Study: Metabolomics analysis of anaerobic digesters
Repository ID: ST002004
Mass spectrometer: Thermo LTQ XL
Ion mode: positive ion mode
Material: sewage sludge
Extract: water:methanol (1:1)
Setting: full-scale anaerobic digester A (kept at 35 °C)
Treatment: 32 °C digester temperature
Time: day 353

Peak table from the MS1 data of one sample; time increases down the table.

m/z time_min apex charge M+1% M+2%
97.076 8.22 9.2e3 - - -
124.088 8.22 8.9e3 - - -
458.297 8.22 7.8e3 - - -
333.042 8.24 1.1e5 1 11 -
350.068 8.24 5.6e4 - - -
316.223 8.24 1.9e4 - - -
109.076 8.24 1.7e4 - - -
376.321 8.24 1.2e4 - - -
107.055 8.24 9.1e3 - - -
104.107 8.24 7.9e3 - - -
151.096 8.24 7.7e3 - - -
202.180 8.25 3.7e4 - - -
456.804 8.25 2.3e4 - - -
286.107 8.25 2.0e4 - - -
164.119 8.25 1.5e4 - - -
164.122 8.25 8.3e3 - - -
102.074 8.27 2.4e4 - - -
104.992 8.27 1.7e4 - - -
164.113 8.28 7.4e4 1 16 -
467.300 8.28 2.9e4 - - -
370.998 8.28 2.1e4 - - -
101.072 8.28 2.0e4 - - -
478.817 8.28 1.7e4 - - -
293.127 8.28 1.0e4 - - -
100.112 8.28 9.7e3 - - -
98.975 8.28 8.8e3 - - -
237.123 8.30 2.3e4 - - -
468.352 8.30 2.2e4 - - -
431.773 8.30 9.0e3 - - -
131.162 8.30 8.8e3 - - -
243.287 8.30 8.6e3 - - -
60.057 8.30 8.2e3 - - -
82.970 8.30 8.1e3 - - -
241.049 8.30 7.3e3 - - -
330.239 8.31 1.2e4 - - -
335.037 8.31 1.1e4 - - -
523.302 8.31 9.4e3 - - -
165.109 8.33 2.3e5 - - -
192.141 8.33 4.9e4 - - -
477.765 8.33 1.9e4 2 57 -
95.060 8.33 9.8e3 - - -
254.157 8.33 7.9e3 - - -
167.964 8.33 7.5e3 - - -
222.152 8.33 7.5e3 - - -
467.802 8.34 2.0e4 - - -
178.125 8.36 2.4e4 - - -
490.365 8.36 2.0e4 - - -
500.830 8.36 1.4e4 - - -
242.087 8.36 8.5e3 - - -
262.200 8.36 7.2e3 - - -
88.075 8.37 8.9e4 - - -
431.272 8.37 2.3e4 - - -
166.113 8.37 1.3e4 - - -
164.120 8.37 1.3e4 - - -
263.178 8.37 8.3e3 - - -
441.738 8.39 1.1e4 - - -
489.816 8.40 1.7e4 - - -
499.778 8.40 1.3e4 - - -
163.968 8.40 1.1e4 - - -
286.099 8.40 8.7e3 - - -
165.109 8.42 2.2e5 - - -
522.843 8.42 2.0e4 - - -
467.304 8.42 1.2e4 - - -
330.263 8.42 1.2e4 - - -
444.281 8.42 9.8e3 - - -
268.103 8.43 2.4e4 - - -
512.378 8.43 1.9e4 2 36 -
81.044 8.43 8.0e3 - - -
489.313 8.45 2.6e4 - - -
178.125 8.45 2.4e4 - - -
205.096 8.45 1.1e4 - - -
155.087 8.45 8.8e3 - - -
83.060 8.45 7.9e3 - - -
355.024 8.45 7.6e3 - - -
231.170 8.46 1.5e5 1 9 -
325.072 8.46 1.9e4 - - -
453.787 8.46 8.0e3 - - -
326.066 8.48 1.4e4 - - -
81.987 8.49 2.8e4 - - -
164.140 8.49 1.1e4 - - -
164.079 8.49 1.1e4 - - -
166.116 8.49 9.1e3 - - -
164.113 8.51 4.5e4 - - -
164.117 8.51 2.2e4 - - -
146.094 8.51 2.2e4 - - -
453.285 8.51 1.9e4 - - -
391.284 8.51 1.4e4 - - -
273.030 8.51 8.1e3 - - -
164.107 8.52 5.5e4 - - -
521.792 8.52 1.3e4 - - -
166.114 8.52 1.2e4 - - -
511.828 8.52 1.2e4 - - -
97.076 8.52 1.2e4 - - -
314.280 8.52 9.9e3 - - -
166.086 8.54 6.4e4 - - -
235.074 8.54 5.2e4 - - -
507.328 8.54 7.9e3 - - -
330.042 8.55 2.0e4 - - -
544.856 8.55 9.8e3 - - -
182.031 8.55 7.4e3 - - -
64.015 8.57 3.4e5 - - -
511.326 8.57 3.2e4 - - -
485.763 8.57 8.1e3 - - -
475.298 8.58 1.4e4 2 65 -
566.868 8.58 8.0e3 - - -
286.121 8.61 2.2e4 - - -
533.339 8.61 2.1e4 - - -
288.117 8.61 1.2e4 - - -
183.047 8.61 1.0e4 - - -
348.289 8.64 1.8e4 - - -
384.223 8.64 8.8e3 - - -
81.044 8.64 7.7e3 - - -
302.207 8.66 1.6e4 - - -
207.159 8.66 1.2e4 - - -
223.107 8.66 7.6e3 - - -
60.044 8.67 3.2e5 - - -
289.112 8.67 1.1e4 - - -
382.028 8.67 7.8e3 - - -
534.343 8.67 7.7e3 - - -
87.091 8.67 7.4e3 - - -
497.311 8.69 1.5e4 - - -
143.048 8.69 1.4e4 - - -
130.097 8.69 1.1e4 - - -
126.021 8.70 4.6e4 - - -
316.223 8.70 2.1e4 - - -
81.988 8.72 1.8e4 - - -
555.353 8.72 1.8e4 2 58 -
543.804 8.72 1.3e4 - - -
164.119 8.72 8.5e3 - - -
73.076 8.72 7.2e3 - - -
64.015 8.73 3.4e5 - - -
565.817 8.73 1.9e4 - - -
325.073 8.73 1.9e4 - - -
273.030 8.73 1.5e4 - - -
458.348 8.73 1.0e4 - - -
163.977 8.73 7.5e3 - - -
519.324 8.75 1.7e4 - - -
332.218 8.75 1.5e4 - - -
150.094 8.75 9.1e3 - - -
158.153 8.76 1.1e4 - - -
164.116 8.78 1.3e4 - - -
138.938 8.78 7.9e3 - - -
288.191 8.78 7.2e3 - - -
163.968 8.79 2.2e4 - - -
114.091 8.79 1.3e4 - - -
123.093 8.79 1.0e4 - - -
129.102 8.81 9.3e3 - - -
577.366 8.82 1.7e4 - - -
112.895 8.82 1.5e4 - - -
288.117 8.84 2.0e4 - - -
130.108 8.84 1.4e4 - - -
60.057 8.84 1.0e4 - - -
309.099 8.84 9.0e3 - - -
64.015 8.85 3.2e5 - - -
132.101 8.85 2.1e5 - - -
140.001 8.85 1.7e5 - - -
153.032 8.85 2.3e4 - - -
587.831 8.85 1.4e4 - - -
289.113 8.85 1.4e4 - - -
411.321 8.85 1.3e4 - - -
60.044 8.87 3.4e5 - - -
217.154 8.87 4.1e4 - - -
86.096 8.87 1.7e4 - - -
326.067 8.87 1.6e4 - - -
541.337 8.87 1.4e4 - - -
577.868 8.87 1.1e4 - - -
289.112 8.87 8.8e3 - - -
318.202 8.87 8.5e3 - - -
286.123 8.90 1.5e4 - - -
146.094 8.90 1.5e4 - - -
599.881 8.90 8.6e3 - - -
563.350 8.90 8.6e3 - - -
164.107 8.91 4.3e4 - - -
286.105 8.91 2.9e4 - - -
81.987 8.91 2.4e4 - - -
60.056 8.91 1.8e4 - - -
268.095 8.91 1.4e4 - - -
373.245 8.91 8.4e3 - - -
237.123 8.91 8.3e3 - - -
146.099 8.93 1.0e4 - - -
77.071 8.93 7.6e3 - - -
609.844 8.94 1.0e4 - - -
133.105 8.94 7.3e3 - - -
98.975 8.96 9.4e3 - - -
267.172 8.96 8.6e3 - - -
288.117 8.97 1.5e4 - - -
165.965 8.97 1.4e4 - - -
286.128 8.97 1.1e4 - - -
391.284 8.97 9.8e3 - - -
83.060 8.97 9.6e3 - - -
104.107 8.97 8.3e3 - - -
610.347 8.99 7.6e3 - - -
126.022 9.00 1.4e4 - - -
254.157 9.00 1.1e4 - - -
643.405 9.00 7.3e3 - - -
124.086 9.02 1.1e4 - - -
289.113 9.02 1.1e4 - - -
112.895 9.03 1.5e4 - - -
155.087 9.03 1.3e4 - - -
456.351 9.03 8.4e3 - - -
204.995 9.05 1.6e4 - - -
309.098 9.05 1.3e4 - - -
382.028 9.05 1.2e4 - - -
306.263 9.05 9.1e3 - - -
286.094 9.05 7.3e3 - - -
181.028 9.06 1.6e5 - - -
233.149 9.06 5.4e4 - - -
621.393 9.06 1.9e4 2 44 -
256.964 9.06 1.4e4 - - -
631.856 9.06 1.3e4 - - -
599.379 9.06 1.2e4 - - -
288.191 9.06 9.3e3 - - -
222.151 9.06 7.3e3 - - -
243.287 9.06 7.2e3 - - -
286.107 9.08 3.2e4 - - -
390.300 9.08 1.4e4 - - -
164.117 9.08 1.3e4 - - -
398.002 9.08 1.3e4 - - -
179.035 9.08 1.1e4 - - -
354.941 9.08 1.1e4 - - -
607.376 9.08 7.8e3 - - -
585.363 9.08 7.3e3 - - -
262.981 9.09 9.9e3 - - -
141.005 9.09 9.2e3 - - -
393.319 9.11 1.5e4 - - -
326.065 9.12 2.5e4 - - -
162.148 9.12 8.5e3 - - -
195.043 9.12 7.7e3 - - -
499.373 9.14 7.7e3 - - -
392.315 9.15 3.9e4 - - -
325.073 9.15 2.6e4 - - -
164.106 9.15 2.6e4 - - -
193.144 9.15 7.2e3 - - -
183.047 9.17 9.0e3 - - -
268.097 9.18 2.8e4 - - -
309.097 9.18 1.6e4 - - -
60.057 9.18 1.6e4 - - -
182.081 9.18 1.5e4 - - -
98.975 9.18 1.1e4 - - -
325.071 9.20 2.7e4 - - -
105.042 9.20 1.5e4 - - -
275.110 9.20 1.1e4 - - -
286.102 9.20 9.7e3 - - -
153.090 9.21 3.9e4 - - -
155.087 9.21 1.6e4 - - -
643.405 9.21 1.2e4 - - -
335.110 9.21 1.1e4 - - -
206.991 9.21 9.5e3 - - -
266.156 9.23 1.5e4 - - -
86.096 9.23 1.3e4 - - -
319.136 9.23 1.3e4 - - -
146.094 9.23 1.1e4 - - -
197.059 9.23 1.1e4 - - -
455.347 9.24 1.9e4 - - -
96.921 9.24 1.3e4 - - -
247.166 9.24 1.1e4 - - -
79.991 9.24 8.5e3 - - -
306.264 9.24 8.1e3 - - -
359.228 9.24 7.8e3 - - -
166.114 9.24 7.7e3 - - -
117.113 9.26 9.1e4 - - -
164.114 9.26 2.1e4 - - -
112.895 9.26 1.9e4 - - -
150.058 9.26 1.2e4 - - -
203.139 9.27 8.6e4 - - -
199.039 9.27 3.3e4 - - -
286.122 9.27 1.7e4 - - -
104.992 9.29 3.2e4 - - -
218.943 9.29 9.7e3 - - -
324.061 9.29 8.4e3 - - -
158.984 9.29 8.2e3 - - -
158.012 9.30 2.8e4 - - -
241.050 9.30 1.1e4 - - -
289.113 9.30 1.1e4 - - -
222.152 9.30 1.0e4 - - -
114.892 9.30 8.0e3 - - -
179.048 9.32 6.0e4 - - -
86.096 9.32 9.9e3 - - -
204.015 9.32 9.9e3 - - -
665.420 9.32 9.8e3 - - -
60.349 9.32 9.2e3 - - -
260.044 9.35 2.2e4 - - -
138.938 9.35 1.6e4 - - -
269.100 9.35 8.9e3 - - -
278.955 9.36 2.6e4 - - -
330.042 9.36 2.0e4 - - -
326.065 9.36 1.8e4 - - -
348.053 9.36 1.7e4 - - -
171.132 9.36 8.6e3 - - -
74.096 9.38 1.3e5 - - -
286.100 9.38 1.1e4 - - -
363.162 9.38 9.8e3 - - -
379.136 9.39 1.4e4 - - -
284.084 9.39 1.1e4 - - -
151.096 9.39 8.5e3 - - -
243.287 9.39 7.9e3 - - -
158.996 9.41 7.9e4 - - -
325.073 9.41 4.1e4 - - -
201.026 9.41 2.8e4 - - -
140.001 9.42 2.1e5 - - -
170.128 9.42 9.5e4 - - -
218.033 9.42 3.6e4 - - -
304.063 9.42 2.3e4 - - -
324.992 9.42 1.9e4 - - -
217.004 9.42 1.4e4 - - -
286.097 9.42 1.3e4 - - -
77.071 9.42 7.8e3 - - -
146.099 9.42 7.2e3 - - -
204.141 9.44 2.4e4 - - -
297.991 9.44 2.2e4 - - -
222.005 9.44 1.9e4 - - -
189.123 9.44 1.7e4 - - -
164.116 9.44 1.7e4 - - -
330.042 9.44 1.5e4 - - -
338.967 9.44 1.1e4 - - -
146.165 9.44 9.2e3 - - -
334.073 9.44 8.4e3 - - -
59.067 9.44 7.8e3 - - -
309.018 9.44 7.5e3 - - -
136.940 9.45 1.8e5 - - -
287.036 9.45 8.1e4 - - -
104.992 9.45 3.4e4 - - -
223.074 9.45 2.1e4 - - -
309.098 9.45 1.9e4 - - -
237.090 9.45 1.0e4 - - -
237.979 9.45 9.3e3 - - -
196.952 9.47 8.2e4 - - -
219.017 9.47 7.0e4 - - -
256.939 9.47 1.2e4 - - -
306.263 9.47 1.0e4 - - -
267.171 9.47 1.0e4 - - -
165.109 9.50 1.2e5 - - -
423.162 9.50 1.2e4 - - -
182.031 9.50 8.3e3 - - -
65.019 9.50 7.5e3 - - -
479.276 9.51 1.9e4 - - -
117.113 9.51 1.6e4 - - -
269.100 9.51 9.1e3 - - -
394.231 9.51 7.6e3 - - -
74.096 9.53 1.6e5 - - -
286.098 9.53 1.4e4 - - -
687.432 9.53 9.2e3 - - -
256.973 9.54 1.9e4 - - -
364.284 9.56 5.2e4 1 24 -
430.302 9.56 2.4e4 - - -
194.687 9.56 8.2e3 - - -
200.027 9.56 7.2e3 - - -
120.966 9.57 8.9e4 - - -
219.134 9.57 3.5e4 - - -
220.075 9.57 1.5e4 - - -
315.031 9.57 9.8e3 - - -
214.084 9.57 8.7e3 - - -
326.068 9.59 3.7e4 - - -
294.929 9.59 1.6e4 - - -
112.895 9.59 1.5e4 - - -
309.098 9.60 2.1e4 - - -
354.941 9.60 1.1e4 - - -
709.447 9.60 8.4e3 - - -
345.166 9.60 7.7e3 - - -
286.106 9.62 3.0e4 - - -
286.122 9.62 2.3e4 - - -
199.180 9.62 1.1e4 - - -
274.176 9.62 1.1e4 - - -
164.118 9.62 1.0e4 - - -
158.986 9.62 8.3e3 - - -
203.139 9.63 6.5e4 - - -
325.072 9.63 4.9e4 - - -
268.097 9.63 3.8e4 - - -
104.107 9.63 1.1e4 - - -
145.108 9.65 2.0e4 - - -
164.123 9.65 8.2e3 - - -
286.108 9.66 3.6e4 - - -
370.014 9.68 3.2e4 - - -
266.157 9.68 1.5e4 - - -
362.268 9.68 1.0e4 - - -
88.075 9.69 1.4e5 - - -
130.159 9.69 1.2e5 - - -
325.072 9.69 6.0e4 - - -
164.107 9.69 4.2e4 - - -
81.987 9.69 3.7e4 - - -
333.061 9.69 2.5e4 - - -
324.062 9.69 1.2e4 - - -
306.050 9.69 9.7e3 - - -
306.264 9.69 8.4e3 - - -
254.157 9.69 8.2e3 - - -
262.981 9.69 7.7e3 - - -
164.095 9.69 7.4e3 - - -
144.982 9.71 1.0e4 - - -
305.087 9.71 8.9e3 - - -
77.071 9.71 7.5e3 - - -
104.992 9.72 2.7e4 - - -
346.051 9.72 7.7e3 - - -
332.058 9.74 3.7e5 - - -
246.206 9.74 2.4e4 - - -
310.091 9.74 1.8e4 - - -
166.114 9.74 1.7e4 - - -
354.039 9.74 1.2e4 - - -
207.159 9.74 1.0e4 - - -
327.029 9.74 9.8e3 - - -
72.080 9.74 9.2e3 - - -
